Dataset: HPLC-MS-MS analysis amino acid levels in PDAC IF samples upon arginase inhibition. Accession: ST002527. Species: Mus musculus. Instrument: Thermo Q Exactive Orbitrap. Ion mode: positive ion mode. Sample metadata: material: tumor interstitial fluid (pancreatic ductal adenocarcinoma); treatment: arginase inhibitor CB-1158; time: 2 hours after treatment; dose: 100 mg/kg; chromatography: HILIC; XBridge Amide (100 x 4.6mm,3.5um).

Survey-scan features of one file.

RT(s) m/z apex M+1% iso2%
435 173.128 1.6e6 9 -
435 180.145 9.5e5 - -
436 132.102 1.6e8 0 -
436 133.105 1.1e7 3 -
436 209.092 2.3e6 11 -
436 105.042 1.8e6 - -
438 86.096 9.5e6 4 -
438 138.116 5.6e6 - -
438 153.090 1.1e6 - -
438 339.132 8.9e5 12 -
439 243.099 1.1e7 8 3
439 265.081 2.4e6 7 4
439 116.070 2.0e6 - -
439 281.055 2.0e6 8 11
439 122.081 1.3e6 - -
439 135.003 1.2e6 - -
439 150.977 1.1e6 - -
439 139.124 8.8e5 - -
441 218.138 4.3e7 11 1
441 202.118 2.3e6 7 -
441 247.166 1.4e6 13 -
441 302.145 1.2e6 - -
442 244.092 3.2e6 10 -
442 118.123 8.4e5 7 -
443 112.050 1.2e6 - -
445 134.117 2.2e6 7 -
445 282.048 1.9e6 - -
446 139.119 1.6e8 0 -
446 146.165 9.9e6 7 -
446 92.110 9.1e6 - -
446 83.060 5.7e6 - -
446 158.165 8.3e5 - -
448 203.223 6.7e6 9 -
448 129.138 1.1e6 7 -
448 215.223 8.6e5 11 -
449 139.050 5.6e6 6 -
449 64.016 3.3e6 - -
449 79.990 2.3e6 - -
449 105.042 2.1e6 - -
450 130.086 1.7e6 5 -
450 112.896 1.1e6 - -
450 96.922 9.8e5 - -
452 262.164 2.0e6 12 -
453 118.081 1.4e6 - -
453 158.117 9.3e5 11 -
455 156.072 8.5e7 - -
455 150.058 4.5e7 5 4
455 138.048 9.0e6 - -
455 133.032 5.5e6 4 5
455 155.069 3.7e6 - -
455 158.068 3.6e6 - -
455 162.076 1.9e6 6 -
455 122.097 1.5e6 - -
455 222.055 1.4e6 9 -
455 109.063 1.3e6 - -
455 216.010 1.3e6 - -
455 140.002 1.1e6 5 -
455 200.036 1.0e6 - -
456 257.147 3.6e6 9 -
458 118.086 3.6e8 0 -
458 176.139 5.7e7 7 -
458 156.042 4.5e7 5 7
458 140.068 3.4e7 5 -
458 119.089 1.9e7 2 1
458 181.028 9.0e6 6 -
458 144.102 5.0e6 7 -
458 235.165 3.3e6 11 -
458 273.121 2.1e6 12 8
458 200.023 1.9e6 7 -
458 165.051 1.1e6 14 -
459 104.107 4.3e7 - -
459 64.016 3.4e6 - -
459 79.990 2.2e6 - -
459 136.940 1.5e6 - -
459 120.966 1.1e6 - -
459 222.005 1.1e6 - -
459 104.992 1.0e6 - -
459 202.155 9.9e5 13 -
462 221.185 4.0e7 9 -
462 321.201 1.1e6 19 -
463 242.078 4.2e6 10 7
463 241.049 1.8e6 - -
465 204.123 1.2e8 10 1
465 226.104 4.0e6 11 -
465 72.081 1.9e6 - -
465 307.222 1.0e6 16 -
466 104.107 2.5e8 6 -
466 192.108 4.3e7 - -
466 182.081 2.4e7 9 -
466 243.183 2.9e6 9 29
466 174.085 2.6e6 - -
466 77.091 1.9e6 - -
466 165.054 1.6e6 10 -
466 105.104 8.7e5 - -
468 136.075 1.7e6 7 -
469 64.016 3.2e6 4 -
469 191.105 2.6e6 - -
469 145.099 2.3e6 - -
469 148.097 2.0e6 5 -
469 185.959 1.9e6 - -
469 169.986 1.1e6 - -
469 201.933 9.8e5 - -
470 124.100 4.8e7 0 -
470 72.081 6.2e6 4 -
470 138.055 5.7e6 6 -
470 77.091 4.1e6 - -
470 248.149 1.6e6 13 -
470 123.097 1.6e6 - -
470 317.122 1.5e6 - -
472 104.107 2.5e8 0 -
472 83.060 6.2e6 - -
472 243.100 3.1e6 6 3
472 249.114 2.1e6 - -
472 159.113 9.8e5 11 -
473 122.084 5.1e6 - -
473 126.017 1.8e6 - -
473 126.026 1.8e6 - -
473 398.032 1.6e6 6 13
475 414.007 1.1e6 - -
475 70.065 9.8e5 - -
476 126.022 3.6e8 0 5
476 251.036 2.8e7 3 8
476 143.048 2.3e7 2 4
476 167.048 1.4e7 4 4
476 376.050 9.2e6 6 11
476 127.025 7.7e6 - -
476 104.071 5.5e6 5 -
476 127.021 2.4e6 - -
476 393.077 1.4e6 10 11
476 108.011 1.3e6 - -
476 127.019 1.2e6 - -
478 126.018 2.2e6 - -
478 75.075 1.2e6 - -
479 126.027 2.5e6 - -
479 126.028 1.1e6 - -
480 148.004 9.7e6 - -
480 163.977 9.6e6 2 2
480 241.085 5.3e6 7 4
480 247.099 2.3e6 - -
480 491.113 1.0e6 14 14
482 116.070 2.2e8 0 -
482 122.084 1.4e8 0 -
482 117.074 1.3e7 7 -
482 130.086 9.6e6 5 -
482 121.081 4.6e6 - -
483 70.065 8.0e6 4 -
483 75.076 3.7e6 - -
483 176.139 2.2e6 - -
485 116.074 1.2e6 - -
485 122.079 9.6e5 - -
486 247.057 2.0e6 7 -
490 230.095 2.8e7 9 4
490 268.051 2.1e7 8 9
490 252.077 1.2e7 8 4
490 186.106 9.1e5 - -
493 282.119 1.8e6 11 -
495 146.165 5.4e6 7 -
495 203.223 3.0e6 10 -
495 176.128 2.8e6 7 -
495 90.055 2.2e6 - -
495 158.165 8.7e5 9 -
496 166.086 4.4e6 8 -
496 160.097 8.7e5 6 -
498 204.123 1.0e7 9 -
498 241.154 3.9e6 11 -
498 229.154 1.5e6 - -
499 176.139 3.0e6 6 -
499 122.081 1.9e6 4 20
501 64.016 3.0e6 2 -
501 136.940 1.0e6 - -
501 104.992 8.3e5 - -
502 146.081 1.4e6 7 -
502 247.166 1.1e6 17 -
502 310.113 1.0e6 11 -
502 120.966 9.7e5 - -
504 110.027 5.6e6 2 4
504 184.094 4.3e6 7 -
504 162.104 2.7e6 - -
504 162.118 2.6e6 - -
504 175.107 1.7e6 - -
504 162.077 1.4e6 - -
504 162.102 1.0e6 - -
505 83.060 6.3e6 - -
505 162.121 1.3e6 - -
508 162.112 4.7e8 7 -
508 200.068 3.9e6 6 8
508 323.217 2.9e6 16 -
508 64.016 2.0e6 - -
508 163.109 1.6e6 - -
509 90.055 5.9e7 3 -
509 170.032 1.3e7 4 7
509 94.062 1.2e7 - -
509 132.067 7.8e6 5 -
509 285.127 9.8e5 - -
509 293.181 9.1e5 - -
509 131.081 9.1e5 - -
512 132.077 4.1e8 0 -
512 133.080 1.9e7 1 1
512 154.058 1.2e7 - -
512 133.074 4.4e6 4 -
512 136.048 2.7e6 4 -
514 263.146 2.7e7 7 1
514 114.066 5.1e6 - -
514 118.086 4.6e6 - -
514 190.129 9.0e5 - -
515 411.161 1.1e6 14 -
516 90.055 3.6e7 - -
516 120.065 2.6e7 5 1
516 389.179 2.4e7 12 2
516 125.076 2.0e7 - -
516 102.055 1.7e6 - -
516 308.090 1.2e6 12 -
516 419.214 1.1e6 16 -
518 296.065 3.3e7 8 7
518 280.091 2.7e7 8 1
518 74.060 1.8e6 7 -
518 76.076 1.1e6 - -
518 107.065 8.9e5 - -
519 76.039 1.9e6 - -
521 130.050 1.9e7 - -
522 258.110 5.8e8 9 1
522 118.061 1.2e7 4 -
522 316.162 7.4e6 9 -
522 172.067 2.8e6 - -
522 137.071 1.9e6 10 -
522 207.145 1.9e6 7 -
522 148.054 1.7e6 - -
522 166.053 1.5e6 - -
522 375.163 1.5e6 11 -
522 326.107 1.2e6 13 -
522 184.073 1.1e6 - -
524 333.178 8.4e6 11 2
525 148.060 2.4e8 6 1
525 154.074 2.3e7 - -
525 102.055 2.7e6 4 -
525 136.064 1.9e6 - -
526 76.076 3.5e7 - -
526 76.039 8.4e6 3 -
526 84.044 3.5e6 3 -
526 79.043 1.2e6 - -
526 149.057 9.8e5 - -
526 90.091 8.7e5 - -
528 148.055 1.3e6 - -
529 130.050 7.4e7 5 1
529 76.076 4.5e7 3 -
529 114.066 5.0e6 - -
529 171.076 3.8e6 7 -
529 169.058 1.5e6 - -
531 147.076 1.5e8 - -
531 151.144 9.0e7 6 -
531 104.070 6.0e6 4 -
531 170.092 1.6e6 9 -
531 238.045 1.5e6 8 -
531 362.131 1.1e6 - -
531 148.073 1.0e6 - -
531 149.080 9.3e5 - -
531 101.071 8.3e5 - -
532 76.076 4.4e7 3 -
532 146.117 3.9e7 7 -
532 216.063 3.2e7 5 1
532 185.032 8.4e6 5 7
532 162.076 4.3e6 5 13
532 198.052 1.3e6 6 -
534 165.088 1.5e7 - -
534 156.076 1.2e7 6 -
534 134.045 9.3e6 4 -
534 79.990 4.7e6 - -
534 139.055 2.5e6 - -
535 160.133 5.7e7 9 -
536 254.019 7.6e6 5 6
536 146.165 1.3e6 9 -
536 203.223 1.0e6 11 -
538 114.031 4.9e6 3 7
538 222.988 3.8e6 6 15
538 209.956 3.2e6 5 12
538 291.974 2.7e6 4 12
538 110.057 2.2e6 - -
538 348.069 2.0e6 11 -
538 203.101 1.5e6 - -
538 203.043 1.1e6 - -
538 214.967 8.4e5 - -
538 126.102 8.3e5 - -
539 181.119 6.4e7 1 1
539 219.075 3.8e7 1 7
539 164.093 1.4e7 1 1
539 133.061 7.4e6 4 -
539 176.103 4.9e6 5 -
539 214.058 2.8e6 6 -
539 184.073 2.7e6 8 -
539 106.050 2.3e6 4 -
539 180.116 2.0e6 - -
539 159.076 1.1e6 - -
539 218.072 1.1e6 - -
541 198.089 6.9e6 7 6
541 166.950 3.1e6 - -
541 151.951 1.0e6 - -
544 79.990 1.3e7 - -
544 181.961 3.8e6 4 11
544 185.968 2.7e6 - -
544 208.972 2.3e6 4 12
544 120.103 1.7e6 - -
545 257.031 1.5e7 1 13
545 94.929 3.7e6 - -
545 355.008 2.4e6 - -
545 200.068 1.5e6 - -
545 240.999 1.2e6 - -
545 452.984 1.1e6 - -
545 136.945 1.1e6 - -
545 252.014 1.0e6 - -
545 394.042 1.0e6 11 16
545 156.042 9.8e5 - -
545 231.988 8.7e5 7 17
547 112.896 4.4e6 - -
547 114.892 1.3e6 - -
547 308.849 1.2e6 - -
548 234.917 8.5e7 4 21
548 332.893 4.2e7 7 28
548 430.870 9.6e6 8 32
548 176.875 7.2e6 1 20
548 166.950 5.6e6 3 13
548 122.924 1.8e6 - -
548 318.878 1.7e6 6 22
548 290.883 1.5e6 - -
548 238.913 1.3e6 - -
548 220.901 1.2e6 - -
548 336.889 1.2e6 - -
548 479.055 1.1e6 20 14
549 136.940 1.8e8 2 15
549 140.936 9.4e5 - -
551 414.896 1.2e7 8 26
551 64.016 8.8e6 - -
551 274.909 1.3e6 - -
551 241.057 1.3e6 - -
552 218.943 8.1e7 4 14
552 316.919 4.3e7 6 20
552 79.990 2.1e7 2 9
552 398.922 1.8e7 8 20
552 496.899 5.0e6 9 7
552 160.901 3.8e6 - -
552 302.904 1.2e6 - -
552 340.880 1.0e6 - -
552 78.956 9.1e5 - -
554 104.992 4.3e7 - -
554 64.016 2.5e7 - -
554 480.925 8.2e6 10 20
554 286.930 1.4e6 - -
554 258.935 1.4e6 - -
555 300.946 5.5e7 6 14
555 120.966 5.2e7 2 7
555 382.948 2.7e7 9 14
555 146.019 1.8e7 - -
555 464.951 1.5e7 10 14
555 144.927 2.6e6 - -
555 150.977 2.3e6 - -
555 161.992 1.6e6 - -
555 324.907 1.2e6 - -
555 180.987 9.1e5 - -
556 104.992 1.2e8 - -
556 284.972 1.1e8 6 7
556 202.969 9.6e7 4 7
556 105.042 2.2e7 - -
556 270.956 2.8e6 8 9
556 242.961 2.2e6 3 -
556 308.933 1.9e6 - -
556 260.928 1.2e6 - -
556 390.936 9.2e5 - -
558 64.016 5.1e7 - -
558 96.922 1.1e6 - -
559 366.974 4.7e7 8 6
559 448.977 2.7e7 11 6
559 352.959 1.1e6 - -
559 314.982 9.4e5 - -
561 64.016 7.6e7 - -
564 64.016 7.3e7 - -
564 135.003 5.1e6 - -
564 418.988 1.7e6 - -
564 187.004 1.6e6 - -
564 217.005 1.4e6 - -
565 104.992 2.0e8 - -
565 105.042 3.4e7 5 -
565 352.004 1.1e7 - -
565 254.982 6.3e6 7 -
565 147.022 2.2e6 - -
565 435.008 1.7e6 - -
566 299.008 2.0e6 9 -
568 64.016 7.4e7 - -
568 268.986 2.6e6 - -
568 186.988 2.4e6 - -
568 268.983 2.4e6 - -
569 64.016 7.5e7 - -
569 244.954 4.8e6 4 30
569 296.065 2.4e6 - -
569 326.956 2.2e6 - -
569 408.959 1.9e6 - -
569 80.948 1.8e6 - -
569 162.951 1.5e6 - -
569 156.042 1.2e6 - -
569 490.962 1.1e6 10 38
569 134.019 9.9e5 - -
571 336.985 2.2e6 9 -
